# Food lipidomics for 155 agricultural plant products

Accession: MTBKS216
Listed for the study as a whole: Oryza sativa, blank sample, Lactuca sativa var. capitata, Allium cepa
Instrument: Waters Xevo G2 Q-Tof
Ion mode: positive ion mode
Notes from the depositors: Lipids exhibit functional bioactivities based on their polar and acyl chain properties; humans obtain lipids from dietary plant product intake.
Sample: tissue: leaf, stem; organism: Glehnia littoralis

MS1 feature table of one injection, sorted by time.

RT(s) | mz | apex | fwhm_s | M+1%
667 | 1126.0195 | 5.1e2 | 8 | -
667 | 128.1087 | 4.3e2 | 4 | -
667 | 1003.9416 | 4.1e2 | 3 | -
667 | 759.5706 | 3.0e2 | 8 | -
667 | 691.5163 | 2.6e2 | 4 | -
668 | 125.1098 | 4.0e2 | 4 | -
668 | 1033.0048 | 2.8e2 | 7 | -
668 | 1045.9457 | 7.7e2 | 7 | -
668 | 1022.9645 | 5.0e2 | 4 | -
668 | 392.2823 | 4.7e2 | 6 | -
670 | 199.1726 | 3.6e2 | 4 | -
670 | 1002.9448 | 5.5e2 | 7 | -
670 | 251.1860 | 3.1e2 | 7 | -
670 | 151.1240 | 3.0e2 | 4 | -
670 | 1045.9574 | 8.1e2 | 4 | -
670 | 338.3376 | 4.2e2 | 1 | -
670 | 419.3109 | 2.8e2 | 9 | -
670 | 114.0930 | 2.7e2 | 3 | -
671 | 1036.9732 | 1.2e3 | 3 | -
671 | 301.2223 | 6.7e2 | 3 | -
671 | 149.0302 | 4.8e2 | 8 | -
671 | 871.5764 | 3.8e2 | 8 | -
671 | 279.1598 | 3.7e2 | 2 | -
671 | 190.9580 | 8.9e2 | 8 | -
671 | 169.1314 | 8.6e2 | 4 | -
671 | 690.5068 | 5.6e2 | 2 | -
671 | 1048.9766 | 4.8e2 | 2 | -
671 | 1087.9944 | 3.3e2 | 1 | -
671 | 782.5718 | 2.6e2 | 3 | -
671 | 1044.9567 | 6.7e2 | 2 | -
671 | 969.9102 | 5.2e2 | 2 | -
671 | 167.0356 | 4.0e2 | 6 | -
671 | 1046.9669 | 1.7e3 | 6 | -
671 | 716.5228 | 2.7e2 | 2 | -
672 | 1126.0625 | 3.7e2 | 2 | 100
672 | 1028.9579 | 3.5e2 | 2 | -
672 | 766.6367 | 2.6e2 | 1 | -
672 | 997.9220 | 7.9e2 | 1 | -
672 | 1003.9555 | 3.5e2 | 5 | -
672 | 1032.9578 | 3.0e2 | 2 | -
672 | 1036.9572 | 7.1e2 | 2 | -
673 | 1083.8222 | 2.7e2 | 2 | -
673 | 139.1244 | 6.9e2 | 4 | -
673 | 128.1065 | 5.4e2 | 3 | -
673 | 968.9175 | 4.9e2 | 3 | -
673 | 1088.0070 | 3.2e2 | 1 | -
673 | 1048.9997 | 3.2e2 | 2 | -
673 | 167.0320 | 2.8e2 | 2 | -
673 | 149.9314 | 1.2e3 | 12 | -
673 | 169.1348 | 7.5e2 | 2 | -
673 | 611.5608 | 3.0e2 | 1 | -
673 | 1046.9423 | 1.2e3 | 2 | -
673 | 964.9172 | 5.3e2 | 3 | -
673 | 872.5724 | 3.7e2 | 3 | -
673 | 209.0806 | 3.2e2 | 2 | -
674 | 170.1299 | 1.1e3 | 8 | -
674 | 183.1495 | 5.8e2 | 8 | -
674 | 147.9321 | 1.4e3 | 6 | -
674 | 301.2168 | 5.3e2 | 3 | -
674 | 758.5893 | 3.3e2 | 4 | -
674 | 171.1521 | 3.0e2 | 2 | -
674 | 954.8864 | 1.4e3 | 3 | -
674 | 1048.9532 | 5.2e2 | 3 | -
675 | 893.5463 | 5.9e2 | 2 | -
675 | 997.9590 | 4.7e2 | 5 | -
675 | 1125.0331 | 4.1e2 | 3 | -
675 | 207.1564 | 3.8e2 | 2 | -
675 | 171.1485 | 7.1e2 | 2 | -
675 | 1045.7785 | 3.5e2 | 3 | -
675 | 1086.0089 | 1.0e3 | 1 | -
675 | 188.9569 | 6.9e2 | 2 | -
675 | 1086.7901 | 4.7e2 | 2 | -
675 | 892.8758 | 4.4e2 | 3 | -
675 | 1089.0009 | 3.9e2 | 2 | -
675 | 1035.9510 | 7.5e2 | 2 | -
675 | 190.9550 | 6.0e2 | 2 | -
676 | 995.9379 | 8.6e2 | 2 | -
676 | 125.1081 | 6.2e2 | 2 | -
676 | 190.9631 | 3.8e2 | 3 | -
676 | 158.1536 | 3.8e2 | 4 | -
676 | 1002.9247 | 3.1e2 | 2 | -
676 | 169.1330 | 8.1e2 | 4 | -
676 | 1126.0253 | 5.9e2 | 6 | -
676 | 1084.9984 | 1.4e3 | 7 | -
676 | 955.9052 | 1.2e3 | 6 | 40
676 | 892.8863 | 1.1e3 | 2 | -
676 | 1087.0180 | 4.7e2 | 2 | -
677 | 1127.0126 | 7.9e2 | 2 | -
677 | 942.8875 | 3.0e2 | 2 | -
677 | 964.9336 | 2.7e2 | 3 | -
677 | 121.1250 | 6.9e2 | 2 | -
677 | 427.3814 | 6.3e2 | 4 | -
677 | 1408.3459 | 3.6e2 | 5 | -
677 | 219.1726 | 3.3e2 | 2 | -
677 | 954.8998 | 1.8e3 | 6 | -
677 | 1047.9565 | 7.2e2 | 4 | 43
677 | 169.1360 | 8.4e2 | 2 | -
677 | 956.9188 | 4.8e2 | 2 | -
677 | 1006.8767 | 4.6e2 | 3 | -
677 | 155.1188 | 3.9e2 | 3 | -
677 | 965.9436 | 3.2e2 | 4 | -
677 | 942.9228 | 3.0e2 | 3 | -
678 | 1127.0239 | 4.2e2 | 2 | -
678 | 1125.0446 | 3.4e2 | 3 | -
678 | 956.9053 | 5.5e2 | 4 | -
678 | 690.5008 | 8.4e2 | 2 | -
678 | 147.9301 | 8.2e2 | 4 | -
678 | 1067.9863 | 4.1e2 | 2 | -
678 | 1009.9562 | 3.0e2 | 3 | -
678 | 156.1397 | 2.9e2 | 2 | -
679 | 248.1645 | 6.6e2 | 2 | -
679 | 129.1033 | 5.8e2 | 8 | -
679 | 759.5512 | 4.1e2 | 2 | -
679 | 871.5973 | 2.8e2 | 1 | -
679 | 171.1534 | 2.6e2 | 2 | -
679 | 190.9584 | 1.0e3 | 5 | -
679 | 1006.9077 | 5.8e2 | 2 | -
679 | 167.0338 | 5.6e2 | 3 | -
679 | 1408.3290 | 3.9e2 | 3 | -
679 | 1088.0040 | 2.9e2 | 4 | -
679 | 1086.0009 | 8.6e2 | 3 | -
679 | 1085.0067 | 5.4e2 | 3 | -
679 | 893.8923 | 4.2e2 | 5 | -
680 | 427.3787 | 5.0e2 | 5 | -
680 | 169.1341 | 7.4e2 | 2 | -
680 | 338.3394 | 3.4e2 | 4 | -
680 | 241.2066 | 2.9e2 | 3 | -
680 | 758.5761 | 5.3e2 | 2 | -
680 | 1407.3267 | 5.1e2 | 1 | -
680 | 1008.9475 | 3.8e2 | 3 | -
680 | 996.9457 | 3.6e2 | 3 | 100
680 | 1066.9698 | 3.0e2 | 6 | -
680 | 392.2816 | 3.0e2 | 2 | -
680 | 137.1076 | 2.8e2 | 3 | -
681 | 1006.8882 | 6.4e2 | 3 | -
681 | 954.9161 | 5.3e2 | 3 | -
681 | 1008.9274 | 5.2e2 | 3 | -
681 | 118.0867 | 4.8e2 | 1 | -
681 | 1085.9837 | 4.2e2 | 2 | -
681 | 714.5011 | 3.0e2 | 2 | -
681 | 429.3689 | 4.3e2 | 2 | -
681 | 1047.9795 | 6.8e2 | 1 | -
681 | 171.1499 | 4.6e2 | 3 | -
681 | 155.1231 | 3.1e2 | 1 | -
681 | 170.1300 | 1.2e3 | 16 | -
681 | 543.4974 | 5.2e2 | 2 | -
682 | 111.0916 | 8.3e2 | 5 | -
682 | 1084.9794 | 6.7e2 | 2 | -
682 | 1407.2991 | 6.4e2 | 2 | -
682 | 279.1573 | 5.1e2 | 3 | -
682 | 151.1245 | 3.5e2 | 3 | -
682 | 759.5596 | 5.1e2 | 2 | -
682 | 984.9279 | 4.4e2 | 3 | -
682 | 871.5548 | 4.3e2 | 3 | -
682 | 338.3454 | 3.0e2 | 2 | -
683 | 1408.3560 | 5.6e2 | 2 | 90
683 | 954.9093 | 5.4e2 | 2 | -
683 | 155.1181 | 4.3e2 | 3 | -
683 | 1408.3296 | 4.6e2 | 4 | 109
683 | 429.3759 | 3.7e2 | 1 | -
683 | 147.9382 | 3.6e2 | 2 | -
683 | 142.1227 | 3.3e2 | 4 | -
683 | 391.2828 | 1.9e3 | 49 | -
683 | 301.2155 | 9.3e2 | 5 | -
683 | 139.1257 | 6.3e2 | 2 | -
683 | 199.1726 | 4.9e2 | 2 | -
683 | 714.5122 | 3.0e2 | 4 | -
683 | 125.1106 | 4.0e2 | 2 | -
683 | 716.5316 | 2.6e2 | 4 | -
684 | 207.1561 | 3.7e2 | 5 | -
685 | 982.9286 | 1.3e3 | 4 | 66
685 | 190.9599 | 5.6e2 | 3 | -
685 | 139.1224 | 4.4e2 | 8 | -
685 | 118.0880 | 3.6e2 | 2 | -
685 | 149.9299 | 8.9e2 | 3 | -
685 | 758.5697 | 4.1e2 | 2 | 57
685 | 1531.2670 | 2.6e2 | 1 | -
685 | 169.1318 | 5.7e2 | 2 | -
685 | 128.1038 | 5.9e2 | 2 | -
685 | 301.2208 | 4.9e2 | 4 | -
686 | 984.9397 | 3.8e2 | 4 | -
686 | 1195.1161 | 3.0e2 | 1 | -
686 | 125.1070 | 6.4e2 | 7 | -
686 | 139.0470 | 3.4e2 | 2 | -
686 | 188.9591 | 8.6e2 | 11 | -
686 | 102.0918 | 3.5e2 | 2 | -
686 | 392.2835 | 3.4e2 | 2 | -
686 | 954.8946 | 2.8e2 | 4 | -
687 | 982.9417 | 1.0e3 | 3 | -
687 | 906.9156 | 5.1e2 | 3 | -
687 | 125.1117 | 2.9e2 | 4 | -
687 | 758.5784 | 4.1e2 | 2 | -
687 | 543.4921 | 5.2e2 | 3 | -
687 | 1409.3566 | 3.1e2 | 5 | -
687 | 872.5630 | 2.6e2 | 3 | -
688 | 449.3448 | 3.2e2 | 2 | -
688 | 1196.1325 | 2.6e2 | 3 | -
688 | 149.9297 | 8.2e2 | 3 | -
688 | 171.1488 | 4.5e2 | 5 | -
688 | 1530.2514 | 3.6e2 | 5 | -
